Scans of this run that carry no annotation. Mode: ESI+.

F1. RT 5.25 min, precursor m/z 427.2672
427.2727 10
425.2628 5
409.2550 7
408.2458 16
365.2104 8
286.2450 22
285.2405 100
247.1714 4
216.0639 7

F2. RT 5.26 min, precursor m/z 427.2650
427.2675 12
408.2538 8
408.1893 4
365.2163 6
286.2469 20
285.2433 100
255.2569 5
254.2513 7
216.0657 4
135.1163 7

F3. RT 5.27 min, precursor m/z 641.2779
641.2806 100
639.3827 10
639.2954 54
582.2863 12
581.2612 33
579.2794 19
519.2618 23
363.2419 13
341.1631 13
340.2066 11
259.1743 22
199.1471 13
157.1047 17
129.0687 10

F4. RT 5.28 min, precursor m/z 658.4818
658.4763 16
655.3484 22
613.3420 10
461.2012 9
359.2234 9
357.1581 16
349.2607 12
343.1295 24
325.2327 9
233.1739 23
177.1402 15
176.1389 14
175.1332 100
117.0917 44

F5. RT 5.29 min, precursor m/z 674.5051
674.5105 100
657.4782 24
364.2198 12
363.2297 12
337.1725 9
330.2018 9
321.2701 10
291.2196 9
271.2606 9
234.1795 13
221.0484 9
175.1310 21
131.0719 12
117.0900 29

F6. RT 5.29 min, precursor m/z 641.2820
641.2737 98
639.3964 11
639.2931 100
581.2527 20
579.2706 27
519.2504 19
461.2475 14
400.2210 11
399.2196 12
199.1458 38
167.0837 11
157.1024 12
145.1016 12
143.0800 18

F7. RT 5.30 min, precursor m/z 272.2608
272.2626 50
270.3186 5
255.2529 19
254.2472 100
231.1262 5
217.1614 7
215.1065 5
165.1250 6
165.0862 7
160.1218 6
119.0857 7
117.0666 6
102.9618 6
81.0706 5

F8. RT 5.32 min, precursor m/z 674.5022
674.4978 100
672.4436 29
658.4850 25
657.4690 32
557.3065 29
527.2996 24
508.2575 28
357.1484 39
331.2175 24
253.0995 26
176.1430 29
175.1342 30
131.0744 24
117.0928 27

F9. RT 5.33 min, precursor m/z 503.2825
503.2788 100
501.3259 16
458.2864 10
457.2827 15
439.2488 11
427.2241 10
367.2164 11
341.2043 9
267.2037 8
247.1600 8
201.1747 8
163.1133 11
147.0818 8
109.0671 8

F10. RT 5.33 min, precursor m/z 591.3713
591.3729 100
589.3564 12
588.3583 12
528.2830 11
364.2460 10
279.2218 13
244.1137 10
199.0857 21
183.1199 10
177.1140 19
146.0949 10
139.0819 16
133.0756 12
95.0870 11

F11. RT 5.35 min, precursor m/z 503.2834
503.2823 100
467.3375 8
457.2779 21
427.2319 14
427.0369 10
379.3167 9
349.1854 7
313.0448 10
290.2204 7
255.1431 11
248.2033 9
247.1666 17
225.1122 8
211.1487 10

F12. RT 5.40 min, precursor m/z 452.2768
452.2726 53
450.7425 9
434.2619 17
429.1728 14
405.1610 22
391.2289 20
355.0828 10
312.2619 25
311.2615 100
299.9914 10
280.2730 14
201.1143 9
155.0083 9
124.0210 9

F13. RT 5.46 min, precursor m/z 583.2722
583.2772 100
581.2890 49
523.2512 22
521.2940 11
502.4918 12
469.1601 11
463.2252 33
403.2053 14
343.1963 13
238.1333 11
227.2008 11
147.1177 13
94.0545 10
87.0428 17

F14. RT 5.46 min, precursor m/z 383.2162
383.2164 100
381.2007 8
378.7233 8
349.7499 7
323.1896 20
307.8307 8
239.1658 8
198.0657 7
185.1101 7
178.8906 7
155.0475 8
131.0866 7
115.0836 11
79.0576 11

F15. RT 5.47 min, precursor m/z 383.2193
383.2189 100
381.2895 8
381.2467 7
368.2163 7
323.1842 9
285.1364 13
184.1324 9
165.0904 6
163.1098 8
153.0451 9
147.1265 7
141.0475 8
103.0773 7
79.0542 9

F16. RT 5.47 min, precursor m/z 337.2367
337.2394 100
335.1671 11
303.2280 9
303.0165 8
291.2402 13
251.0673 8
197.1216 9
195.1304 10
191.1071 11
185.0324 8
172.1218 8
166.0970 9
159.0788 8
151.0775 16

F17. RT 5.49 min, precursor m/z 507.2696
507.2722 100
505.3502 12
505.2972 21
505.2375 21
504.3557 13
460.1768 13
459.1692 12
449.2864 12
430.3242 15
338.2914 13
313.2702 37
227.2036 19
195.0017 33
99.0454 11

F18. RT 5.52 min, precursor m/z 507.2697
507.2735 100
459.1527 23
440.1566 16
417.1360 14
339.2954 18
313.2738 18
265.1786 19
229.1600 14
195.0027 34
176.9912 25
135.1166 15
133.0999 14
131.0828 15
110.1085 15

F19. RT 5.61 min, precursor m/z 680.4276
680.4290 100
507.2790 5
200.1752 3
199.1697 3

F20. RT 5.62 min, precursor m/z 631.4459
631.4434 13
613.4178 12
200.1738 12
199.1699 100
133.0871 5
89.0605 4

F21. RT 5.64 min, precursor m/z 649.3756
649.3834 100
647.4437 7
591.3661 10
506.2760 6
345.2082 16
317.0622 7
287.2079 6
227.1990 7
227.1731 7
226.2675 8
199.1658 8
157.1080 7
155.0221 7
131.0858 10

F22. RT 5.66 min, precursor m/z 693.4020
693.4089 100
691.3954 6
614.6926 8
386.7621 7
371.1648 33
367.1899 8
349.1836 12
227.2055 9
199.1698 20
189.0428 7
175.1419 7
119.0893 7
115.0765 10
89.0580 17

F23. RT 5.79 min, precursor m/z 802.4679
798.5368 6
712.7501 5
477.2818 29
476.2769 100
455.2945 9
440.2784 5
434.2333 11
433.2351 50
427.2435 4
416.2363 7
415.2211 12
315.2886 5
313.2732 13
135.1157 5

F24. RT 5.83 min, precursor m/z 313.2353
313.2371 100
297.2438 1
296.2717 2
295.2838 1
293.2652 2
279.2323 1
258.2574 2
215.1680 2
145.1026 1
131.0858 1
117.0677 2
101.0629 1
95.0812 2
81.0702 2

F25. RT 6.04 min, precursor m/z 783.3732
783.3834 100
781.3962 86
780.3778 23
779.3912 24
724.3965 13
724.3556 11
723.3441 21
721.3765 44
601.3329 16
543.2959 15
483.2727 20
332.6894 11
199.1471 12
133.0857 14

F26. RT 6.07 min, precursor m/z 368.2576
368.2596 100
366.2093 9
366.1328 4
352.2575 4
350.2227 5
349.2173 13
336.0165 4
327.2281 10
186.1274 4
176.1109 5
157.0991 5
144.0876 5
132.0808 4
121.1022 8

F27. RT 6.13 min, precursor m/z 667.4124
667.4109 100
665.7702 29
665.4212 30
661.3979 16
659.7554 17
407.2021 16
363.1765 19
221.1371 17
210.1190 16
177.1115 44
144.0770 16
133.0856 69
89.0599 35
85.1027 20

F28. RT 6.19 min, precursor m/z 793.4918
791.5515 19
791.5003 31
790.9980 34
790.5544 44
291.2357 5
247.2066 8
228.2050 15
227.2014 100
177.1126 8
133.0864 21
89.0608 18

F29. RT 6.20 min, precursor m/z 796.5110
796.5113 100
794.9801 6
794.4810 15
793.9779 24
793.4760 34
792.5530 3
792.4951 2
595.3267 2
291.2361 2
227.2029 2
221.1404 3
177.1144 4
133.0870 4
89.0618 3

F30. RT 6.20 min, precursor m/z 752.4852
752.4854 100
750.9545 6
750.4517 13
749.9524 30
749.4490 37
551.3030 3
265.1638 2
247.2042 2
243.1541 2
227.1994 2
221.1390 3
177.1122 4
133.0864 7
89.0606 6

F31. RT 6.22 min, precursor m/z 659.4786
659.4783 23
642.4519 6
641.4474 15
228.2050 15
227.2018 100
177.1126 6
133.0869 11
89.0605 9

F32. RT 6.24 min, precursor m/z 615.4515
615.4520 17
598.4271 6
597.4214 17
228.2053 16
227.2015 100
177.1129 5
133.0866 8
89.0607 6

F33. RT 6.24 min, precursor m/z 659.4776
659.4785 15
641.4462 9
228.2041 14
227.2019 100
133.0869 9
89.0608 6

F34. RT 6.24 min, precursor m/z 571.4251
571.4246 8
553.3945 13
228.2044 16
227.2013 100
133.0871 6
89.0606 6

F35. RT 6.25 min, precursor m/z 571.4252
571.4247 9
554.3990 4
553.3945 14
228.2045 16
227.2014 100
133.0862 5
89.0604 5

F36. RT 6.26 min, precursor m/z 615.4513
615.4503 11
597.4219 10
228.2045 15
227.2016 100
133.0868 7
89.0608 7

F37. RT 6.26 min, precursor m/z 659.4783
659.4751 15
641.4480 9
228.2052 16
227.2019 100
133.0867 7
89.0608 6

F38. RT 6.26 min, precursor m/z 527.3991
527.4001 5
510.3733 4
509.3684 13
228.2052 13
227.2016 100
133.0869 5

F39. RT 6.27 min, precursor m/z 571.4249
571.4243 9
553.3954 14
228.2046 15
227.2012 100
133.0863 6
89.0603 5

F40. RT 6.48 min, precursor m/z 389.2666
389.2634 100
387.3452 9
387.2021 10
372.2575 33
371.2534 81
371.2080 8
333.1879 7
309.2856 7
271.2271 12
227.1906 8
209.0138 7
189.1639 9
149.0975 7
147.1164 14

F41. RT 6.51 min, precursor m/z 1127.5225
1127.5183 100
1125.5597 27
1124.5452 7
1123.5635 11
1068.5088 6
1067.5071 19
1007.4846 8
1005.5047 7
947.4444 9
888.4456 11
887.4304 8
767.3947 12
707.3632 8
185.1297 7

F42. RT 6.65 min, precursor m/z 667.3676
667.3641 100
665.3896 21
664.4727 9
664.4256 5
664.3802 9
608.3452 5
607.3503 13
605.3663 4
547.3253 9
487.3067 15
485.3251 5
370.2439 5
369.2455 15
133.0865 8

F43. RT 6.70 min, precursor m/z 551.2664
551.2662 100
549.3428 13
524.2808 11
523.2776 17
508.2503 6
495.2823 8
494.2826 7
493.2769 10
471.3036 6
433.2593 6
420.1909 6
407.2237 8
255.2329 12
231.2100 12

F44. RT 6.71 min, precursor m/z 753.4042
753.4058 100
751.5048 6
751.4235 23
750.4513 8
749.4641 6
694.3886 7
693.3861 13
691.4133 6
634.3682 7
633.3582 7
574.3405 5
573.3394 10
513.3205 12
89.0639 5

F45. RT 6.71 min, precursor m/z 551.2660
551.2655 100
549.3419 19
524.2736 11
523.2787 14
508.2520 7
451.2528 5
435.2193 7
433.3032 6
433.2582 9
421.2373 5
393.2060 9
391.1892 6
255.2366 6
231.2127 21

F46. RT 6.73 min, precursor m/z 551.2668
551.2700 100
549.3439 33
544.3548 9
524.2799 13
523.2663 18
508.2446 12
493.3012 16
463.2194 16
433.2989 9
423.2559 8
255.2297 15
227.1964 10
133.0850 10
89.0599 20

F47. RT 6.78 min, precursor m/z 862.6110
862.6124 34
256.2347 18
255.2334 100
133.0875 9
89.0606 7

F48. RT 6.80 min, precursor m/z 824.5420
824.5415 100
821.5963 2
821.5091 1
820.5968 2
595.3392 2
257.2378 3

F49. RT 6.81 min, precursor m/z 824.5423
824.5420 100
821.5955 2
820.5800 2
595.3314 3
257.2416 2
256.2387 2
255.2344 2

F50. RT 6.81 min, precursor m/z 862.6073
862.6071 36
256.2362 14
255.2326 100
133.0875 6
87.0456 4

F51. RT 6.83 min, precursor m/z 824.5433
824.5441 100
821.5887 1
820.5906 2
595.3307 2
256.2371 2
255.2350 3
133.0860 2

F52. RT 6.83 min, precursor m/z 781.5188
781.5218 11
779.5134 100

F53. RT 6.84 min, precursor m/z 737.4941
737.4947 10
735.4874 100

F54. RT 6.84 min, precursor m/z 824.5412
824.5402 100
822.5093 2
822.4391 2
821.6009 2
821.5100 3
820.5980 2
765.4218 1
613.3364 1
595.3257 1
256.2372 3
255.2303 1
133.0863 2

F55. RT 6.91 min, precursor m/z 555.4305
555.4294 5
552.2667 5
537.4011 12
256.2358 18
255.2326 100

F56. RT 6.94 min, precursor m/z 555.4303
555.4280 6
552.2725 5
537.3989 16
256.2352 16
255.2327 100

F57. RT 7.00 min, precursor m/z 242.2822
242.2837 100
222.1064 2
205.1834 1
125.0883 2
111.1192 2
97.1030 2
85.1032 6
83.0887 2

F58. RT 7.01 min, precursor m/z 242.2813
216.1816 11
125.0938 7
85.1023 100

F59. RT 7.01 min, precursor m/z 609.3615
609.3652 100
607.3770 55
606.3541 24
551.3489 12
550.3477 19
549.3408 59
547.3612 17
490.3209 13
489.3146 34
481.2476 12
465.2684 11
413.7061 12
227.2015 15
133.0869 40

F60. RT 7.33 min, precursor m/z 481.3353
479.3337 53
461.3557 6
447.3315 5
433.1031 5
284.2670 26
283.2661 100
239.2364 10
221.2370 5
206.1501 5
155.0972 5
133.0894 17
89.0619 47
85.1036 7
83.0845 5

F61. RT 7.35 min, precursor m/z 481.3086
481.3080 100
479.3299 9
478.3501 2
388.3948 2
284.2635 7
283.2656 48
279.0562 2
221.1354 3
199.1224 2
188.1558 3
133.0860 5
97.0998 2
89.0618 14

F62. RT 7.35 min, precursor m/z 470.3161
427.2663 10
421.2483 11
340.8730 6
284.2689 21
283.2637 100
265.1571 7
245.2388 6
239.1993 6
232.1279 14
166.0903 9
144.0780 10
137.1347 8
97.0669 7
89.0628 20

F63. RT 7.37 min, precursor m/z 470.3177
470.3157 12
467.5271 7
363.9884 6
351.2043 6
303.1349 6
284.2681 12
283.2628 100
263.1141 7
240.2453 12
239.2393 13
188.1010 8
177.1120 9
134.9784 6
133.0873 10

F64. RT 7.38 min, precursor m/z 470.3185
470.3127 19
464.3323 8
352.1976 8
289.2864 8
285.2099 10
284.2677 12
283.2643 100
239.2384 12
175.1139 8
166.0873 8
133.0858 16
109.1020 8
89.0603 15
85.1026 12

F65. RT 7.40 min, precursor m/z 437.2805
435.3112 13
379.3330 9
347.2193 11
316.0257 10
284.2694 22
283.2614 55
270.2903 9
187.1509 8
185.1323 9
177.1685 17
133.0867 30
116.9936 16
98.9852 100
89.0625 16

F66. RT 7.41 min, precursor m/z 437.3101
317.2475 11
284.2682 27
283.2631 79
253.2467 12
240.2160 11
239.2464 15
178.1063 11
164.1022 10
142.1228 10
133.0907 33
128.1143 10
98.9861 100
96.0885 11
85.1041 14

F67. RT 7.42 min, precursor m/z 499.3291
499.3269 100
497.3535 17
496.3335 25
381.3202 12
322.2809 12
321.2867 11
318.2041 11
232.1356 14
217.2008 11
212.1417 11
134.1093 12
124.0806 12
87.0443 11
85.1031 24

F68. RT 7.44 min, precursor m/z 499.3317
496.3945 100
300.9007 70
294.8218 83
292.8233 67
283.2660 78
251.2061 65
222.9525 65
199.0962 69
186.1439 67
177.1153 72
163.1433 70
146.0937 70
145.1060 78
133.0853 89

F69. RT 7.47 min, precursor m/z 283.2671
283.2632 100
243.2841 5
239.0817 4
226.1306 6
225.0762 7
213.1879 5
173.0509 5
91.0540 5
87.1015 6

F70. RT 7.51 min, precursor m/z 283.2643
283.2662 100
271.0705 2
249.2013 3
243.2487 4
214.2520 3
212.0520 3
179.1000 3
167.1466 5
165.0867 5
161.0936 5
157.9429 4
99.0447 3
83.0842 5
81.0689 6

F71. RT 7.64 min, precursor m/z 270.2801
270.2808 100
265.9588 1
245.1448 2
242.2510 2
242.0638 1
216.1873 1
214.2160 2
203.9766 2
167.1070 1
136.1194 2
112.1236 1
109.1009 2
99.1153 1

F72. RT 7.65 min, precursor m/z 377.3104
374.9356 35
337.1769 32
321.2332 43
261.2151 37
245.2264 37
213.0975 35
180.1512 34
179.1418 100
123.0810 57
109.0997 34
107.0823 37
99.0836 46
87.0800 30
83.0874 34

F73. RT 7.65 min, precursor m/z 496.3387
494.5693 24
494.4016 18
485.8481 17
477.3877 17
441.3650 11
417.7241 10
283.2656 100
177.1148 26
176.1316 12
133.0853 28
124.0843 10
99.0801 18
90.0625 16
89.0608 15

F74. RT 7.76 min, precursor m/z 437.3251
437.3239 100
383.3634 3
375.1729 2
367.0030 2
335.3449 2
209.1318 2
198.9804 2
169.1866 2
165.1615 2
116.9896 4
98.9843 51

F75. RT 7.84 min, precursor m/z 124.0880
124.0878 100
124.0416 5
123.0906 11

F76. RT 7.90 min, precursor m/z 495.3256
495.3252 82
313.3039 8
312.2965 26
311.2948 100
221.1370 6
177.1137 13
133.0848 23
98.9844 6
89.0608 28

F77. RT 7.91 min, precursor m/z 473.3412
471.3192 8
313.2978 9
312.2950 23
311.2969 100
310.3105 7
268.2686 6
266.1673 7
251.0443 9
227.1992 7
177.1118 23
157.0775 7
133.0853 33
98.9858 13
89.0596 31

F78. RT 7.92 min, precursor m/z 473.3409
471.3272 10
312.2984 17
311.2930 100
267.2701 4
221.1481 6
177.1124 9
171.1382 4
163.1174 4
133.0862 29
117.0904 4
89.0606 19

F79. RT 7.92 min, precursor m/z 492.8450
491.3326 7
313.2979 6
312.2977 12
311.2960 100
267.2731 11
265.1652 9
201.7976 8
199.1718 8
177.1109 12
173.1586 7
133.0837 25
89.0590 12
85.1051 10
81.0724 7

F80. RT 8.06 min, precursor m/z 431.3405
429.2830 6
358.3650 5
313.3029 13
312.3026 22
311.2939 100
311.1953 5
301.1429 4
283.2670 8
166.0808 7
165.0915 5
119.0718 5
113.1247 5
98.9894 8

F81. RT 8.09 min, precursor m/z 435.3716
433.3027 10
419.3981 15
356.3433 5
352.7345 5
263.1003 5
236.0888 4
187.1539 4
179.1093 5
164.9883 5
119.0874 5
118.0899 6
116.9942 12
99.0847 6
98.9852 100

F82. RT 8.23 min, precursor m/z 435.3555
433.3036 8
312.2994 10
311.2944 17
267.1749 5
180.9817 5
116.9971 13
98.9846 100

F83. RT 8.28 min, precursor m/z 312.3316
310.3061 100
270.2824 40
256.2664 60
253.0381 45
239.1435 34
227.0885 34
218.0607 60
209.1543 43
178.1704 43
172.1760 55

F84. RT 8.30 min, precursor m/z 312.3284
312.3294 100
310.2730 9
310.1650 7
279.1890 8
275.2784 8
227.1978 10
167.1412 12
158.1578 9
155.1091 7
153.1358 10
135.0478 12
122.0984 9
121.1021 10
95.0867 10

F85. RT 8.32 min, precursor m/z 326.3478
326.3476 100
309.2495 7
285.2803 5
285.0399 8
284.2916 9
279.8885 6
269.1342 9
187.2213 7
186.2236 81
184.2053 6
133.0868 5
88.0768 9

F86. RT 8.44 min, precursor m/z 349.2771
349.2721 100
347.2383 7
333.0055 6
307.2257 4
302.1751 4
293.2090 21
187.1446 5
147.1155 6
144.9607 6
123.0813 18
111.0874 10
109.0651 5
107.0868 4
95.0835 5

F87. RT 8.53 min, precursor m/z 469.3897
469.3875 100
467.5580 3
467.3344 17
467.2870 2
466.5323 8
421.3366 3
361.2207 2
331.3276 2
265.1654 2
254.2476 2
236.2471 3
208.9096 2
145.9676 3
126.0269 3

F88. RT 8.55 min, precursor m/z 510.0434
508.5352 79
507.3281 27
491.4362 37
474.4824 31
371.1417 27
321.2549 24
256.2670 56
233.1725 37
176.1466 46
175.1329 70
157.1245 44
137.1101 63
133.0925 33
117.0904 100

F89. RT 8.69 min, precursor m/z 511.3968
511.3999 100
509.4774 6
509.4066 7
508.5581 4
465.3845 4
371.1613 4
306.8912 7
283.2535 4
282.2776 4
271.2626 8
249.0799 4
228.2401 6
157.1224 5
118.0960 5

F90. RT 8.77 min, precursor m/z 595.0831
593.5756 62
593.4725 47
471.0335 51
331.2046 44
310.3237 99
309.3297 41
299.2597 41
283.2632 44
282.2916 43
209.2001 48
117.0909 100
117.0572 89
99.0814 44
86.0615 44

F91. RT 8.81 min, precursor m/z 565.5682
565.5708 100
562.4949 10
562.3270 21
545.4876 14
459.2760 10
311.3305 15
311.3105 11
310.3115 66
309.3286 38
299.3039 16
282.2791 88
281.3088 14
163.1510 14
144.0965 11

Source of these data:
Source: Homo sapiens
Instrument: maXis
Study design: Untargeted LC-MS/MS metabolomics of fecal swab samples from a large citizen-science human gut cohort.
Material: feces
Clinical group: unhealthy (not otherwise specified)
Extract: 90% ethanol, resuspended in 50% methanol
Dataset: AmericanGut3K dataset
